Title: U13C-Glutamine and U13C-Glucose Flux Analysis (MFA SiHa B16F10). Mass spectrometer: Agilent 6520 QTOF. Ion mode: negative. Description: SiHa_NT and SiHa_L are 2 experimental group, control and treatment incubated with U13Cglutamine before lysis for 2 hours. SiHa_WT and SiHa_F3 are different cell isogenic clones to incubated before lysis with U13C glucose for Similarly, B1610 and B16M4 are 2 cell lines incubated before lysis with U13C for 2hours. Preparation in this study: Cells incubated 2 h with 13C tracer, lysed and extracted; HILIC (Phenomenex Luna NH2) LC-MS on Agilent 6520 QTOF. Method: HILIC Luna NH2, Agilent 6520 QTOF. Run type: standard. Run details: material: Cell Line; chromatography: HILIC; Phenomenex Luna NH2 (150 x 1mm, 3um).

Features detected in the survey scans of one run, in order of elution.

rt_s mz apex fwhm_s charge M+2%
299 261.058 2.2e3 144 - -
300 225.080 1.4e3 23 - -
301 958.970 1.0e3 37 - -
302 349.081 1.1e3 34 - -
302 347.090 1.1e3 12 - -
302 352.858 1.1e3 81 - -
303 290.064 1.8e3 29 - -
305 276.101 1.2e3 22 - -
306 171.139 2.0e3 44 - -
306 258.925 1.2e3 7 - -
309 327.028 1.5e3 49 - -
309 293.891 9.2e2 129 - -
310 273.097 9.7e2 21 - -
311 465.158 1.7e3 12 - -
311 210.932 1.5e3 103 - -
311 194.906 1.2e3 20 - -
312 409.236 1.3e3 25 - -
312 262.074 9.8e2 9 - -
313 233.047 1.8e3 136 - -
314 345.013 1.2e3 169 - -
314 194.058 1.1e3 82 - -
315 220.066 1.3e3 48 - -
316 286.103 1.8e3 93 - -
316 258.922 1.4e3 58 - -
316 351.097 1.3e3 21 - -
317 294.109 9.8e2 11 - -
319 312.990 1.7e3 42 - -
320 465.170 1.9e3 14 - -
320 210.936 1.2e3 11 - -
320 120.034 9.7e2 12 - -
321 225.081 1.5e3 31 - -
321 330.995 1.3e3 52 - -
321 195.038 1.0e3 13 - -
322 353.140 1.5e3 79 - -
323 274.054 2.3e3 109 - -
323 332.270 1.4e3 54 - -
324 361.185 1.5e3 45 - -
325 248.045 1.8e3 92 - -
326 286.103 1.8e3 56 - -
326 273.100 1.1e3 30 - -
326 396.865 9.7e2 76 - -
327 319.142 1.0e3 33 - -
328 156.946 1.3e3 69 - -
328 263.104 1.2e3 25 - -
328 234.926 1.1e3 25 - -
329 277.121 1.2e3 11 - -
329 235.180 9.2e2 26 - -
329 195.036 9.2e2 11 - -
330 290.061 1.6e3 27 - -
332 409.228 1.4e3 9 - -
332 194.905 1.3e3 11 - -
338 286.912 2.0e3 126 - -
338 880.021 1.5e3 157 - -
338 120.037 1.2e3 63 - -
338 288.910 1.2e3 64 - -
339 194.934 1.1e3 22 - -
339 234.922 9.4e2 18 - -
339 351.096 9.4e2 12 - -
340 262.074 9.3e2 15 - -
341 409.237 1.2e3 14 - -
341 335.141 1.0e3 12 - -
343 351.100 1.1e3 9 - -
346 235.183 1.0e3 36 - -
347 277.122 1.4e3 42 - -
347 443.135 1.2e3 10 - -
348 367.244 1.4e3 72 - -
348 599.238 1.0e3 12 - -
348 347.091 1.0e3 11 - -
349 339.038 1.0e3 16 - -
349 234.081 9.9e2 11 - -
350 291.102 2.3e3 71 - -
351 194.906 1.3e3 21 - -
351 353.136 1.3e3 16 - -
351 288.068 1.3e3 44 - -
352 234.079 1.4e3 83 - -
353 465.167 1.8e3 16 - -
353 599.233 1.1e3 29 - -
354 272.102 2.3e3 308 - -
354 345.091 2.2e3 126 - -
354 345.017 1.1e3 18 - -
354 262.075 1.0e3 15 - -
354 351.093 1.0e3 13 - -
357 330.991 9.9e2 4 - -
358 309.070 9.7e2 6 - -
358 194.937 9.2e2 10 - -
360 290.063 1.5e3 23 - -
360 156.948 1.2e3 8 - -
361 312.987 1.7e3 46 - -
362 330.996 1.1e3 57 - -
362 339.034 1.1e3 25 - -
363 409.235 1.3e3 21 - -
363 234.081 1.1e3 9 - -
363 257.075 9.7e2 9 - -
365 361.190 1.0e3 8 - -
367 349.079 1.2e3 97 - -
367 351.099 9.5e2 12 - -
368 273.099 9.5e2 29 - -
369 351.095 9.9e2 12 - -
369 329.094 9.4e2 12 - -
370 332.272 1.3e3 22 - -
370 345.010 9.2e2 8 - -
372 284.268 1.1e3 41 - -
373 304.063 9.8e2 9 - -
375 276.097 1.1e3 7 - -
376 225.080 1.5e3 31 - -
379 212.078 1.2e3 71 - -
381 233.049 1.6e3 13 - -
381 345.013 1.1e3 28 - -
384 409.232 1.1e3 22 - -
384 284.268 1.1e3 77 - -
384 599.236 1.0e3 24 - -
384 330.992 9.6e2 32 - -
387 348.151 9.6e2 50 - -
389 352.858 1.2e3 46 - -
389 273.102 1.0e3 10 - -
390 465.160 1.5e3 11 - -
390 327.023 9.9e2 8 - -
391 220.065 1.5e3 86 - -
391 210.931 1.1e3 33 - -
392 233.046 1.7e3 14 - -
392 290.063 1.5e3 15 - -
392 276.105 1.2e3 18 - -
394 192.069 1.4e3 15 - -
395 327.031 1.1e3 23 - -
397 290.066 1.6e3 4 - -
397 465.168 1.6e3 26 - -
399 192.072 1.7e3 8 - -
399 287.101 9.9e2 5 - -
399 194.936 9.3e2 20 - -
400 332.273 1.1e3 9 - -
401 274.054 2.0e3 22 - -
404 291.101 2.3e3 102 - -
404 880.025 1.1e3 8 - -
405 235.180 1.1e3 46 - -
407 286.104 1.6e3 22 - -
407 263.105 1.3e3 44 - -
407 409.232 1.2e3 11 - -
408 312.986 1.6e3 6 - -
408 210.933 1.4e3 22 - -
409 225.082 1.4e3 15 - -
409 120.037 1.4e3 20 - -
410 194.936 1.1e3 11 - -
410 377.270 9.5e2 23 - -
411 367.242 1.4e3 15 - -
411 276.101 1.1e3 22 - -
414 465.168 1.8e3 6 - -
414 194.909 1.3e3 9 - -
415 205.055 9.4e2 28 - -
417 351.098 1.3e3 52 - -
417 352.859 1.2e3 11 - -
419 277.120 1.5e3 75 - -
419 339.037 1.4e3 31 - -
419 234.923 9.9e2 57 - -
420 443.132 1.8e3 59 - -
420 465.160 1.5e3 11 - -
420 326.032 9.2e2 23 - -
421 409.237 1.3e3 16 - -
421 194.055 1.0e3 7 - -
422 330.993 1.3e3 13 - -
422 225.086 1.2e3 11 - -
422 349.077 1.0e3 16 - -
423 194.907 1.5e3 42 - -
423 235.182 9.3e2 14 - -
424 389.119 1.0e3 36 - -
425 286.911 1.5e3 12 - -
425 263.101 1.4e3 21 - -
425 196.995 1.3e3 71 - -
426 262.072 1.2e3 29 - -
426 276.100 1.2e3 16 - -
427 286.102 1.8e3 25 - -
427 120.038 1.1e3 8 - -
427 442.137 1.1e3 50 - -
428 225.081 1.3e3 22 - -
428 257.071 1.2e3 14 - -
429 599.233 1.5e3 89 - -
429 880.022 1.4e3 142 - -
429 327.032 1.4e3 17 - -
429 233.925 1.0e3 82 - -
430 156.946 1.4e3 77 - -
431 141.016 1.0e3 48 - -
432 465.172 2.0e3 18 - -
432 353.139 1.7e3 71 - -
433 210.932 1.7e3 59 - -
433 330.998 1.2e3 10 - -
433 409.228 1.2e3 9 - -
434 233.047 1.9e3 118 - -
434 327.028 1.7e3 85 - -
434 332.271 1.3e3 23 - -
434 474.841 9.5e2 50 - -
434 939.999 9.3e2 87 - -
435 304.067 1.2e3 8 - -
436 248.046 1.3e3 10 - -
438 286.915 1.7e3 7 - -
439 407.158 1.0e3 70 - -
440 287.101 1.1e3 25 - -
440 235.182 9.9e2 12 - -
441 330.992 9.7e2 4 - -
441 335.903 9.4e2 64 - -
442 968.002 1.5e3 96 - -
443 261.058 2.1e3 40 - -
443 212.078 1.1e3 52 - -
443 194.935 1.1e3 10 - -
443 195.040 9.8e2 16 - -
443 257.069 9.7e2 8 - -
444 406.161 1.6e3 119 - -
444 339.034 1.3e3 28 - -
444 409.237 1.1e3 14 - -
445 312.988 1.9e3 38 - -
445 349.079 1.1e3 15 - -
445 250.074 9.8e2 11 - -
446 312.990 1.6e3 7 - -
446 351.093 1.2e3 7 - -
448 225.082 1.3e3 10 - -
448 347.089 1.2e3 9 - -
448 262.074 1.1e3 17 - -
449 257.074 1.2e3 10 - -
450 194.912 1.5e3 11 - -
451 196.996 1.2e3 39 - -
452 443.126 1.4e3 9 - -
453 286.102 1.7e3 6 - -
454 406.162 1.6e3 53 - -
455 258.922 1.5e3 79 - -
455 263.104 1.4e3 46 - -
455 409.230 1.2e3 17 - -
455 361.186 9.9e2 10 - -
455 235.179 9.4e2 10 - -
456 356.995 1.8e3 66 - -
456 261.125 1.0e3 46 - -
457 202.055 1.9e3 102 - -
457 290.063 1.5e3 59 - -
459 377.186 1.1e3 77 - -
460 225.080 1.5e3 87 - -
460 234.080 1.2e3 94 - -
460 273.098 1.2e3 72 - -
460 335.133 9.4e2 9 - -
461 312.987 1.9e3 68 - -
461 220.065 1.6e3 98 - -
461 319.144 1.1e3 82 - -
461 365.110 9.6e2 24 - -
462 332.270 1.2e3 62 - -
462 390.970 9.6e2 41 - -
462 286.048 9.4e2 18 - -
463 156.947 1.7e3 42 - -
463 277.119 1.4e3 130 - -
463 345.013 1.3e3 109 - -
463 194.936 9.9e2 17 - -
464 389.309 2.1e3 114 1 -
465 186.974 1.3e3 147 - -
466 262.076 1.0e3 5 - -
467 195.040 1.1e3 9 - -
468 465.161 1.5e3 9 - -
468 443.130 1.5e3 57 1 -
468 396.865 1.0e3 55 - -
470 442.137 1.1e3 32 - -
471 352.857 1.3e3 76 - -
471 326.037 9.8e2 6 - -
471 727.993 9.3e2 30 - -
474 261.056 2.1e3 5 - -
474 351.099 1.3e3 22 - -
475 349.078 1.1e3 27 - -
475 286.050 9.8e2 20 - -
478 257.074 9.7e2 19 - -
479 228.161 1.9e3 16 - -
479 312.991 1.8e3 12 - -
479 194.058 1.1e3 123 - -
483 233.923 1.0e3 8 - -
484 212.080 9.8e2 24 - -
485 121.030 1.4e3 14 - -
486 235.182 1.1e3 96 - -
487 284.268 9.9e2 36 - -
489 261.124 9.7e2 6 - -
491 156.947 1.2e3 33 - -
492 194.907 1.3e3 26 - -
492 329.094 1.1e3 53 - -
492 143.108 9.8e2 20 - -
492 194.936 9.6e2 32 - -
492 199.171 9.4e2 20 - -
493 330.994 1.1e3 50 - -
494 263.103 1.4e3 12 - -
494 367.245 1.3e3 9 - -
495 262.073 1.0e3 47 - -
495 349.080 9.5e2 8 - -
497 234.923 1.0e3 49 - -
497 351.097 9.6e2 7 - -
498 276.098 1.3e3 10 - -
498 361.187 9.8e2 35 - -
499 288.072 1.2e3 10 - -
500 234.078 1.3e3 20 - -
500 442.137 1.0e3 36 - -
503 194.906 1.1e3 7 - -
504 465.165 1.6e3 13 - -
508 351.102 1.3e3 13 - -
508 120.038 1.1e3 16 - -
508 349.081 1.0e3 8 - -
510 290.064 1.6e3 57 - -
511 327.029 1.6e3 40 - -
511 310.902 1.5e3 63 - -
511 257.073 1.1e3 27 - -
511 214.146 1.1e3 11 - -
512 288.069 1.4e3 25 - -
512 287.102 9.8e2 12 - -
513 220.065 1.6e3 43 - -
514 377.185 9.8e2 53 - -
515 406.167 1.3e3 7 - -
516 233.047 1.9e3 49 - -
516 209.068 1.3e3 8 - -
517 212.080 1.2e3 13 - -
518 465.172 1.6e3 7 - -
518 194.061 1.2e3 6 - -
519 1041.040 1.5e3 83 1 -
519 968.002 9.3e2 68 - -
520 406.161 1.5e3 71 - -
522 250.076 1.1e3 17 - -
522 347.094 9.9e2 15 - -
522 361.184 9.7e2 22 - -
523 312.989 1.5e3 29 - -
525 284.268 1.0e3 52 - -
525 351.100 1.0e3 16 - -
528 319.142 1.0e3 43 - -
529 304.068 1.5e3 10 - -
529 234.079 1.2e3 23 - -
530 349.079 9.6e2 41 - -
531 263.010 2.1e3 12 - -
532 465.165 1.5e3 26 - -
533 288.910 1.2e3 32 - -
534 288.072 1.2e3 7 - -
534 233.924 1.0e3 67 - -
534 273.100 1.0e3 26 - -
535 258.923 1.4e3 62 - -
537 327.026 1.8e3 27 - -
538 351.100 9.7e2 7 - -
538 348.151 9.6e2 10 - -
540 202.057 1.3e3 8 - -
541 353.141 1.7e3 83 - -
543 286.101 1.2e3 9 - -
543 171.139 1.1e3 144 - -
548 442.136 1.1e3 10 - -
548 195.039 1.1e3 48 - -
548 276.053 1.0e3 7 - -
549 312.985 1.2e3 6 - -
549 263.102 1.0e3 12 - -
550 304.064 1.8e3 36 - -
550 377.190 1.0e3 17 - -
552 262.069 9.8e2 18 - -
553 327.029 2.0e3 14 - -
553 443.134 1.7e3 63 - -
553 389.120 1.5e3 19 - -
553 388.137 1.3e3 9 - -
554 276.098 1.1e3 21 - -
554 306.060 9.4e2 28 - -
555 367.244 1.6e3 34 1 58
555 347.097 1.5e3 23 - -
556 258.921 1.5e3 33 - -
556 442.139 1.4e3 25 - -
556 329.093 1.4e3 23 - -
557 210.933 2.1e3 79 - -
557 263.051 1.7e3 48 - -
558 286.103 1.5e3 28 - -
558 326.033 9.6e2 25 - -
559 347.091 1.6e3 18 - -
559 331.102 1.4e3 14 - -
559 465.165 1.3e3 12 - -
559 316.067 1.1e3 11 - -
559 635.214 1.0e3 20 - -
560 248.044 1.7e3 29 - -
561 288.069 2.0e3 94 - -
561 389.122 1.3e3 11 - -
561 519.111 9.4e2 32 - -
562 332.100 1.1e3 18 - -
563 599.233 9.7e2 17 - -
563 141.016 9.3e2 38 - -
565 290.062 1.6e3 10 - -
569 220.068 1.3e3 12 - -
569 234.081 9.9e2 43 - -
570 261.126 1.1e3 27 - -
570 388.136 1.0e3 10 - -
571 347.096 1.2e3 11 - -
571 312.987 1.1e3 19 - -
572 194.058 9.8e2 87 - -
574 406.160 1.1e3 20 - -
577 465.172 1.4e3 27 - -
577 347.093 1.3e3 12 - -
577 351.097 9.7e2 15 - -
578 233.049 1.6e3 19 - -
579 277.123 1.6e3 20 - -
579 194.907 1.3e3 15 - -
579 345.016 9.6e2 21 - -
581 225.080 1.4e3 42 - -
582 263.008 2.3e3 17 - -
582 209.069 1.6e3 60 - -
583 349.082 1.0e3 34 - -
585 233.046 1.6e3 12 - -
586 330.084 1.0e3 17 - -
587 288.911 1.6e3 46 - -
587 286.104 1.5e3 117 - -
587 234.081 1.1e3 47 - -
587 116.964 9.6e2 59 - -
588 186.975 1.1e3 24 - -
589 353.141 1.8e3 92 1 -
589 409.219 1.1e3 27 - -
